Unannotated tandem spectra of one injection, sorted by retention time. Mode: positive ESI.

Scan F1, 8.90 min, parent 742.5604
strong (>30%): 184.0726
medium (5-30%): 703.4666 606.5535 605.5471 603.5402 602.5229 601.5197 185.0754 177.1105 133.0853

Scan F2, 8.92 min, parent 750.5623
strong (>30%): 361.2749 184.0738
medium (5-30%): 692.4959 610.5249 609.5258 606.5551 570.5190 392.2940 390.2755 362.2779

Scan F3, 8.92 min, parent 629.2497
strong (>30%): 343.1025 331.1021
medium (5-30%): 332.1073 177.1097
weak (<5%): 344.1022 333.1155 323.1085 185.1298 119.0877

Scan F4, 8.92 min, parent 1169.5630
strong (>30%): 585.2731 299.1378
medium (5-30%): 807.5759 806.5641 782.5698 780.5543 586.2731 584.2628 300.1379 184.0769

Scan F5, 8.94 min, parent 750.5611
strong (>30%): 361.2734 184.0724
medium (5-30%): 692.5023 610.5279 609.5227 568.5041 390.2770 387.2901 362.2783 185.0754

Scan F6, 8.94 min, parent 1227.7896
strong (>30%): 538.5179 521.5165 520.5091 204.0861
medium (5-30%): 1006.6716 845.6183 844.6125 690.2426 539.5231 366.1420

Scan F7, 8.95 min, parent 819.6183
strong (>30%): 184.0722
medium (5-30%): 817.6968 816.7043 816.5783 815.6971 186.0773 185.0770
weak (<5%): 816.6172 815.5742 159.1374

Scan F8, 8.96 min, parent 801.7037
strong (>30%): 184.0724
medium (5-30%): 747.4927 745.4794 623.5055 185.0765 146.9819
weak (<5%): 748.4987 624.5035 621.4889 86.0965

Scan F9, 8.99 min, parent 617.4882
strong (>30%): 540.0073
medium (5-30%): 615.4585 558.0183 477.9837 475.9952 393.9733 339.2474 291.9391 264.2699 138.0544

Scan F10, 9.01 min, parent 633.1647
strong (>30%): 631.5010 365.2354 357.0668 356.0641 355.0695 301.0531 225.0625 224.0620 164.0787 89.0593

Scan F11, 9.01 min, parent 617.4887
strong (>30%): 540.0064 477.9875 339.2475
medium (5-30%): 558.0148 475.9885 415.9699 337.2391 269.9385 264.2666 138.0521

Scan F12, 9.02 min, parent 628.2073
strong (>30%): 356.0676 355.0692 223.0641
medium (5-30%): 371.0999 359.0241 357.0660 341.0137 285.0122 281.0529 266.9988

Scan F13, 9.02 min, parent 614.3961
strong (>30%): 372.1018 371.1006 357.0654 356.0717 355.0690 339.2498 138.0550
medium (5-30%): 373.0944 168.0668 167.0544

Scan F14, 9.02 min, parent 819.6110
strong (>30%): 184.0728
medium (5-30%): 817.7150 816.7031 815.6970 185.0769
weak (<5%): 819.5999 817.5768 816.5974 186.0784 89.0592

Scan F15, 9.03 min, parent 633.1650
strong (>30%): 372.0992 357.0788 356.0766 355.0744 287.0034 286.0137 224.0621 179.1052 147.0653 115.1085

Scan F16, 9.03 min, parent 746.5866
strong (>30%): 361.2734 184.0727
medium (5-30%): 703.4709 609.5242 605.5494 390.2776 387.2872 362.2761 203.1797 164.0072

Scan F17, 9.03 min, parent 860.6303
strong (>30%): 519.4971 518.4934 262.2523
medium (5-30%): 858.6005 842.6013 806.5667 603.5370 500.4846 263.2570 184.0726

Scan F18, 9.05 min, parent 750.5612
strong (>30%): 361.2728 184.0729
medium (5-30%): 610.5289 609.5294 390.2767 388.2922 387.2903 362.2776 292.2999 203.1789

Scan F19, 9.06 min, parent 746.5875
strong (>30%): 361.2734 184.0722
medium (5-30%): 609.5248 605.5519 603.5365 390.2763 387.2893 362.2764 131.0850
weak (<5%): 388.2940

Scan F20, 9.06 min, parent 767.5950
strong (>30%): 184.0724
medium (5-30%): 765.5685 764.5493 629.5516
weak (<5%): 763.5889 729.4811 626.5268 625.5199 185.0780 133.0861

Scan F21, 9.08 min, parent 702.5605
strong (>30%): 184.0729
weak (<5%): 339.2885 185.0775 133.0844

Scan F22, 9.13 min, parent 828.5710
strong (>30%): 769.4782 184.0736
medium (5-30%): 773.5145 770.4818 649.5154 647.4963 646.4943 645.4840 185.0759 146.9806

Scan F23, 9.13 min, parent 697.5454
strong (>30%): 638.4527 514.4621 184.0728
medium (5-30%): 639.4550 515.4653 147.1009 146.9824 133.0847 89.0609 86.0964

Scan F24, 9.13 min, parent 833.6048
strong (>30%): 184.0724
medium (5-30%): 829.5549 776.5931 773.5099 646.4883 146.9829
weak (<5%): 830.5653 777.6038 770.4778 649.5153

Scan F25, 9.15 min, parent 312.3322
strong (>30%): 102.0908 88.0746
medium (5-30%): 214.2142 97.0637 95.0904 85.1011 84.0834

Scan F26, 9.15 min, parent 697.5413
strong (>30%): 639.4551 638.4517 515.4608 514.4612
medium (5-30%): 640.4612 516.4755 184.0745 146.9818 133.0871 86.0975

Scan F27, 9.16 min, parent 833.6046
strong (>30%): 184.0730
medium (5-30%): 830.5519 829.5563 776.5995 771.4929 770.4841 649.5162 646.4916 185.0777 146.9803

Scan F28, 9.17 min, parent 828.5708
strong (>30%): 769.4788 646.4898 645.4872 184.0729
medium (5-30%): 771.4838 770.4822 647.5038 623.5052 146.9812 86.0956

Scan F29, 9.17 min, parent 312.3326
strong (>30%): 130.1222 109.1002 103.0937 102.0909 97.0988 88.0738
medium (5-30%): 158.1534 147.1163 93.0708 74.0604

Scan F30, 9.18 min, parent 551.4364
strong (>30%): 197.1297 171.1147 159.1155 157.0972 145.0988 133.0989 123.1199 121.0995 119.0835 105.0701

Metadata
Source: Homo sapiens
Mass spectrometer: maXis
Material: blood serum
Clinical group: inflammatory bowel disease
Study: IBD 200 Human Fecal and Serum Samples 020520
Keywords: human, fecal, IBD
